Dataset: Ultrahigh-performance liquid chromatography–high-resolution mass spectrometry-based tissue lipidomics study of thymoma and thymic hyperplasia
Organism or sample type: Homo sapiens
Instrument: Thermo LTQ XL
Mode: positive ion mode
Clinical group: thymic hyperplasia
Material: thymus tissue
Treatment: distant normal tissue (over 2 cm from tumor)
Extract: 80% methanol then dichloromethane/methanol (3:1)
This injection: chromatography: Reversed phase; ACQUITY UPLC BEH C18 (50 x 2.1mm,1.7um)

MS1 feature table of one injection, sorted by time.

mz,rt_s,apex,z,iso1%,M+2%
684.560,138,2.6e3,-,-,-
200.148,139,4.5e3,-,-,-
338.325,139,3.7e3,-,-,-
429.420,139,3.1e3,-,-,-
333.334,139,3.0e3,-,-,-
265.008,140,1.4e4,-,-,-
410.317,142,1.4e4,1,23,-
192.138,142,3.6e3,-,-,-
528.497,143,3.1e3,-,-,-
123.091,145,6.4e3,-,-,-
274.018,145,2.8e3,-,-,-
429.418,146,4.3e3,-,-,-
488.393,146,3.5e3,-,-,-
429.339,146,3.1e3,-,-,-
385.341,146,2.8e3,-,-,-
401.409,146,2.6e3,-,-,-
171.992,147,9.0e3,-,-,-
516.424,147,6.4e3,1,36,-
485.466,147,3.1e3,-,-,-
457.400,147,2.8e3,-,-,-
134.987,148,8.0e3,-,-,-
218.061,148,4.9e3,-,-,-
458.438,148,3.8e3,-,-,-
240.181,148,2.9e3,-,-,-
362.151,148,2.5e3,-,-,-
352.358,149,3.2e4,1,15,-
238.144,149,3.1e4,-,-,-
452.383,149,5.7e3,1,31,-
410.472,151,2.5e4,1,24,-
144.982,151,4.0e3,-,-,-
596.508,152,3.5e3,-,-,-
429.350,152,3.1e3,-,-,-
443.394,152,2.9e3,-,-,-
158.118,153,3.1e3,-,-,-
259.966,154,7.4e3,-,-,-
366.322,154,3.8e3,-,-,-
340.321,156,8.9e3,-,-,-
360.323,156,6.8e3,-,-,-
514.367,156,6.7e3,1,27,-
355.375,156,3.4e3,-,-,-
588.288,156,3.3e3,-,-,-
383.400,158,4.3e4,1,13,-
355.368,158,4.1e4,1,12,-
649.660,158,1.9e4,1,33,-
422.293,158,7.9e3,1,29,-
500.423,158,3.7e3,-,-,-
429.344,158,3.4e3,-,-,-
384.337,159,8.5e3,-,-,-
198.287,159,5.5e3,-,-,-
200.154,159,4.3e3,-,-,-
171.067,159,3.5e3,-,-,-
552.483,159,3.1e3,-,-,-
528.419,159,2.7e3,-,-,-
178.037,160,3.8e3,-,-,-
407.351,160,3.4e3,-,-,-
198.285,161,6.8e3,-,-,-
186.149,161,3.9e3,-,-,-
800.596,161,2.8e3,-,-,-
200.151,162,5.2e3,-,-,-
429.353,162,3.1e3,-,-,-
384.324,163,3.0e3,-,-,-
338.327,165,3.6e3,-,-,-
146.081,165,2.5e3,-,-,-
429.358,167,3.5e3,-,-,-
152.947,168,2.5e3,-,-,-
384.360,169,6.4e3,-,-,-
429.392,169,6.3e3,1,32,-
168.123,169,4.7e3,-,-,-
480.404,169,2.6e3,-,-,-
200.154,170,3.7e3,-,-,-
384.364,170,2.8e3,-,-,-
642.435,171,9.3e3,1,38,-
166.086,171,3.2e3,-,-,-
429.352,171,3.0e3,-,-,-
568.426,171,2.9e3,-,-,-
279.094,172,2.7e3,-,-,-
424.333,173,7.8e3,1,23,-
125.071,173,5.4e3,-,-,-
300.202,173,2.8e3,-,-,-
670.466,174,9.4e3,1,46,-
384.336,175,8.1e3,-,-,-
429.421,175,4.6e3,-,-,-
384.323,175,2.8e3,-,-,-
129.102,178,3.1e3,-,-,-
354.373,179,4.4e4,1,14,-
698.497,180,4.1e3,-,-,-
172.064,180,3.8e3,-,-,-
198.280,181,7.5e3,-,-,-
429.417,181,7.4e3,1,23,-
384.336,181,6.8e3,-,-,-
509.322,181,3.6e3,-,-,-
493.348,183,3.9e3,-,-,-
200.147,184,4.3e3,-,-,-
385.341,185,2.7e3,-,-,-
126.055,190,6.3e3,-,-,-
198.280,191,7.1e3,-,-,-
429.358,191,3.7e3,-,-,-
966.049,191,2.9e3,-,-,-
536.502,192,4.7e3,-,-,-
307.055,192,3.3e3,-,-,-
196.154,192,2.6e3,-,-,-
429.392,193,7.4e3,1,29,-
338.328,193,3.6e3,-,-,-
113.107,194,3.8e4,-,-,-
187.047,195,4.3e3,-,-,-
429.366,195,3.6e3,-,-,-
508.434,196,5.5e3,-,-,-
113.071,196,3.2e3,-,-,-
115.123,197,3.4e4,-,-,-
570.442,197,2.9e3,-,-,-
966.062,197,2.6e3,-,-,-
125.986,198,4.4e4,-,-,-
612.162,198,1.5e4,1,45,23
424.487,200,7.5e3,1,32,-
429.373,202,2.9e3,-,-,-
137.071,203,2.6e3,-,-,-
110.060,205,6.4e3,-,-,-
236.113,205,4.1e3,-,-,-
800.602,205,2.5e3,-,-,-
556.529,206,1.5e4,1,42,-
429.417,206,7.8e3,-,-,-
198.283,206,6.4e3,-,-,-
200.152,206,4.7e3,-,-,-
161.071,206,4.6e3,-,-,-
151.061,206,2.9e3,-,-,-
436.349,206,2.6e3,-,-,-
384.337,207,1.0e4,-,-,-
384.330,207,4.3e3,-,-,-
429.386,207,4.0e3,-,-,-
144.102,210,6.9e3,-,-,-
338.320,212,2.5e3,-,-,-
152.071,213,5.1e3,-,-,-
133.105,213,3.1e3,-,-,-
384.374,215,2.7e3,-,-,-
698.499,218,4.3e4,1,33,8
158.118,218,3.3e3,-,-,-
429.427,218,2.7e3,-,-,-
670.467,219,3.9e4,1,32,7
368.389,220,1.3e4,1,27,-
195.123,220,7.3e3,-,-,-
198.281,221,6.5e3,-,-,-
300.202,221,2.7e3,-,-,-
429.419,224,7.5e3,-,-,-
104.070,225,8.6e3,-,-,-
144.982,225,3.6e3,-,-,-
384.356,226,9.7e3,1,27,-
442.353,226,5.5e3,-,-,-
109.076,227,9.0e3,-,-,-
200.155,229,4.5e3,-,-,-
344.228,229,2.8e3,-,-,-
429.374,230,4.3e4,1,10,-
448.391,230,3.2e4,1,19,-
238.095,230,8.4e3,-,-,-
492.439,230,6.8e3,1,25,-
384.367,230,3.9e3,-,-,-
430.421,230,2.5e3,-,-,-
430.375,231,6.8e3,1,38,-
338.325,231,5.4e3,-,-,-
800.602,231,2.8e3,-,-,-
436.349,233,2.9e3,-,-,-
453.387,233,2.8e3,-,-,-
429.436,236,2.6e3,-,-,-
384.330,237,6.5e3,-,-,-
102.124,237,3.4e3,-,-,-
102.130,237,3.4e3,-,-,-
198.283,239,6.7e3,-,-,-
200.150,240,4.9e3,-,-,-
384.323,241,4.7e3,-,-,-
429.433,241,3.4e3,-,-,-
237.113,241,2.7e3,-,-,-
346.906,242,3.4e3,-,-,-
385.362,242,2.9e3,-,-,-
314.269,242,2.7e3,-,-,-
384.336,243,1.1e4,1,39,-
429.392,243,9.9e3,1,24,-
102.126,243,9.2e3,-,-,-
438.516,243,3.1e3,-,-,-
821.841,244,9.0e3,1,55,21
338.329,244,5.8e3,1,34,-
161.107,244,3.0e3,-,-,-
198.285,246,8.1e3,-,-,-
305.303,246,5.2e3,-,-,-
144.102,246,5.0e3,-,-,-
384.366,246,4.7e3,-,-,-
409.018,246,3.6e3,-,-,-
178.159,246,3.0e3,-,-,-
366.373,246,2.5e3,-,-,-
368.352,247,8.2e3,1,23,-
200.152,247,6.1e3,-,-,-
273.494,247,3.8e3,-,-,-
339.336,248,3.4e3,-,-,-
800.600,248,3.0e3,-,-,-
139.058,248,2.5e3,-,-,-
860.898,251,2.9e3,-,-,-
172.153,256,4.3e3,-,-,-
514.533,256,3.6e3,-,-,-
429.426,256,3.2e3,-,-,-
431.383,256,2.9e3,-,-,-
430.399,256,2.7e3,-,-,-
428.384,257,3.0e3,-,-,-
